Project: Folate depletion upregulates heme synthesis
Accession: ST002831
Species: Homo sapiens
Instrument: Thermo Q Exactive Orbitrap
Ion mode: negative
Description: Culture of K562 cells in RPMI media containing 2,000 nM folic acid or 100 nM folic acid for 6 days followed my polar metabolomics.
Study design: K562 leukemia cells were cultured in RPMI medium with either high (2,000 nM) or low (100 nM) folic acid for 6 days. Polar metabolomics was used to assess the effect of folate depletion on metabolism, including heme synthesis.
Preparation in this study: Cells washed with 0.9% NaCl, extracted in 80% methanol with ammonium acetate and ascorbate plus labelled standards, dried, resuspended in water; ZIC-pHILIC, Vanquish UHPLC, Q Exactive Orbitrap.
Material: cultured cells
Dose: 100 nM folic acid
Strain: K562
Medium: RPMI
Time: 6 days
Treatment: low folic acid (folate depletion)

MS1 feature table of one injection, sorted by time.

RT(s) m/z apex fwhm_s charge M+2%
893 114.020 1.5e5 9 - -
915 100.986 1.6e5 66 - -
924 96.977 7.5e4 22 - -
944 122.968 1.3e5 81 - -
948 90.971 2.7e5 26 - -
950 96.977 7.8e4 26 - -
963 156.943 1.9e5 260 - -
963 100.986 1.6e5 33 - -
965 94.993 2.5e5 122 - -
974 122.968 1.6e5 61 - -
985 154.947 3.8e5 120 - -
987 90.971 2.5e5 11 - -
994 94.993 2.9e5 31 - -
994 156.960 1.4e5 15 - -
1014 135.030 5.8e5 28 - -
1020 94.993 3.0e5 20 - -
1033 250.947 1.8e5 183 - -
1035 90.971 2.5e5 28 - -
1038 94.993 3.3e5 13 - -
1042 328.925 2.2e5 183 - -
1042 406.902 1.6e5 168 1 -
1049 135.030 6.0e5 13 - -
1049 94.993 3.6e5 13 - -
1055 254.919 1.4e5 163 - -
1060 154.960 1.1e5 188 - -
1066 314.886 9.2e4 178 - -
1073 105.019 2.0e5 118 - -
1073 172.970 1.2e5 184 - -
1084 100.986 1.9e5 107 - -
1088 90.971 2.2e5 9 - -
1090 156.908 1.2e5 37 1 33
1095 94.993 3.9e5 22 - -
1095 90.971 2.3e5 9 - -
1095 122.967 2.3e5 81 - -
1101 100.986 2.3e5 20 - -
1110 100.986 2.5e5 7 - -
1110 90.971 2.1e5 22 - -
1112 122.967 2.1e5 15 - -
1116 76.970 1.3e5 9 - -
1121 364.873 9.4e4 9 - -
1125 682.770 7.7e4 5 - -
1127 134.985 8.1e4 17 - -
1127 117.019 7.6e4 164 - -
1130 180.958 9.8e4 9 - -
1132 266.929 2.3e5 17 - -
1134 122.963 2.6e5 13 - -
1134 344.877 1.1e5 10 - -
1134 246.929 9.4e4 42 - -
1134 336.889 9.0e4 9 - -
1134 909.370 8.2e4 6 - -
1136 188.929 4.0e5 15 - -
1136 82.975 3.4e5 11 - -
1136 372.893 2.0e5 29 - -
1136 122.963 1.7e5 9 - -
1136 124.001 1.4e5 30 - -
1136 825.063 1.2e5 11 - -
1136 311.891 1.1e5 12 - -
1136 386.881 1.0e5 6 - -
1136 527.329 1.0e5 17 - -
1136 314.918 1.0e5 4 - -
1136 364.873 8.4e4 26 - -
1136 229.023 7.5e4 19 - -
1136 394.851 7.5e4 33 - -
1137 362.891 1.1e5 18 - -
1138 80.012 6.5e5 28 - -
1138 277.924 6.1e5 18 - -
1138 171.960 4.5e5 26 - -
1138 802.739 4.2e5 15 - -
1138 228.920 3.8e5 21 - -
1138 343.896 3.7e5 6 - -
1138 246.942 3.2e5 7 - -
1138 772.249 2.8e5 24 - -
1138 228.922 2.7e5 13 - -
1138 122.972 2.6e5 13 - -
1138 898.209 1.8e5 21 - -
1138 438.865 1.7e5 23 - -
1138 400.846 1.7e5 20 - -
1138 454.351 1.3e5 13 - -
1138 310.935 1.2e5 20 - -
1138 792.745 1.1e5 19 - -
1138 228.839 9.0e4 10 - -
1138 122.931 8.6e4 19 - -
1138 349.389 8.3e4 6 - -
1138 246.898 8.0e4 13 - -
1138 335.397 7.7e4 13 - -
1140 96.988 7.5e5 32 - -
1140 484.850 5.8e5 20 1 -
1140 908.708 5.6e5 19 - -
1140 789.407 5.0e5 24 - -
1140 758.757 3.8e5 19 - -
1140 950.690 3.3e5 24 - -
1140 237.932 3.1e5 16 - -
1140 895.372 2.9e5 19 - -
1140 580.312 2.8e5 14 2 -
1140 792.244 2.5e5 17 - -
1140 294.886 2.5e5 21 - -
1140 873.381 2.3e5 39 - -
1140 825.230 2.3e5 19 - -
1140 480.852 2.2e5 18 - -
1140 294.921 2.2e5 17 - -
1140 389.877 2.0e5 15 - -
1140 449.861 1.7e5 7 - -
1140 91.637 1.4e5 19 - -
1140 400.889 1.2e5 18 - -
1140 79.865 1.1e5 19 - -
1140 100.002 1.0e5 19 - -
1140 489.853 9.7e4 15 - -
1140 76.199 8.9e4 17 - -
1140 229.026 7.9e4 12 - -
1140 416.899 7.2e4 19 - -
1141 686.279 3.4e5 15 2 -
1141 560.317 3.0e5 17 2 -
1142 844.726 7.8e5 19 1 -
1142 336.900 7.5e5 21 - -
1142 897.706 6.4e5 19 - -
1142 877.711 6.1e5 19 - -
1142 970.686 4.3e5 17 - -
1142 295.405 3.7e5 18 - -
1142 719.265 3.6e5 19 2 -
1142 613.300 3.4e5 13 - -
1142 838.060 3.2e5 21 - -
1142 666.281 3.2e5 17 2 -
1142 983.675 2.3e5 30 - -
1142 696.773 2.2e5 12 - -
1142 204.971 1.8e5 26 - -
1142 256.926 1.6e5 21 - -
1142 91.639 1.6e5 19 - -
1142 190.955 1.5e5 26 - -
1142 648.119 1.2e5 9 - -
1142 979.346 1.1e5 9 - -
1142 825.395 1.1e5 17 - -
1142 683.776 1.0e5 15 1 -
1142 376.907 9.1e4 19 - -
1142 103.411 8.9e4 19 - -
1142 315.401 8.7e4 6 - -
1142 103.413 8.6e4 11 - -
1142 70.312 8.2e4 11 - -
1142 356.885 7.9e4 19 - -
1142 692.784 7.3e4 15 - -
1144 633.296 4.3e5 12 2 -
1145 526.828 5.9e5 17 1 -
1145 864.721 5.7e5 19 - -
1145 547.827 4.0e5 18 1 -
1145 754.086 3.9e5 15 - -
1145 228.941 2.9e5 13 - -
1145 202.952 2.6e5 21 - -
1145 683.442 2.6e5 17 - -
1145 739.260 2.4e5 21 2 -
1145 845.228 2.0e5 13 2 -
1145 878.213 1.9e5 17 - -
1145 966.015 1.8e5 19 - -
1145 296.919 1.6e5 17 - -
1145 291.895 1.5e5 16 - -
1145 417.855 1.2e5 9 - -
1145 505.834 1.1e5 6 - -
1145 440.828 1.1e5 21 - -
1145 400.903 1.1e5 9 - -
1145 333.898 1.1e5 15 - -
1145 873.716 9.9e4 11 - -
1145 402.884 8.7e4 10 - -
1145 79.864 8.4e4 21 - -
1145 73.978 7.4e4 19 - -
1147 442.865 5.0e5 20 1 -
1147 767.417 3.5e5 19 - -
1147 164.964 3.1e5 26 - -
1147 860.050 3.0e5 30 - -
1147 306.921 2.1e5 30 - -
1147 932.697 1.8e5 17 - -
1147 334.912 1.6e5 17 - -
1147 270.942 1.6e5 17 - -
1147 369.386 1.2e5 6 - -
1147 314.918 1.2e5 5 - -
1147 262.907 1.1e5 39 - -
1147 134.973 1.1e5 19 - -
1147 347.908 9.3e4 15 - -
1147 450.841 9.0e4 6 - -
1147 419.866 8.4e4 6 - -
1149 122.963 3.0e5 19 - -
1149 228.922 2.3e5 11 - -
1149 188.951 1.8e5 26 - -
1149 294.917 1.8e5 13 - -
1149 228.947 1.6e5 12 - -
1149 294.890 1.5e5 19 - -
1149 313.917 1.3e5 23 - -
1149 478.857 1.1e5 29 - -
1149 328.879 9.7e4 39 - -
1151 838.395 1.1e5 9 - -
1151 790.076 8.0e4 9 - -
1151 141.981 8.0e4 13 - -
1153 803.072 7.7e4 11 - -
1153 232.924 7.4e4 12 - -
1153 397.860 7.4e4 10 - -
1155 200.957 1.8e5 43 - -
1155 154.947 1.0e5 30 - -
1157 222.915 1.8e5 24 - -
1160 122.973 1.4e5 19 - -
1160 979.344 7.9e4 9 - -
1160 180.958 7.9e4 24 - -
1162 134.985 9.8e4 28 - -
1166 673.768 1.3e5 7 1 -
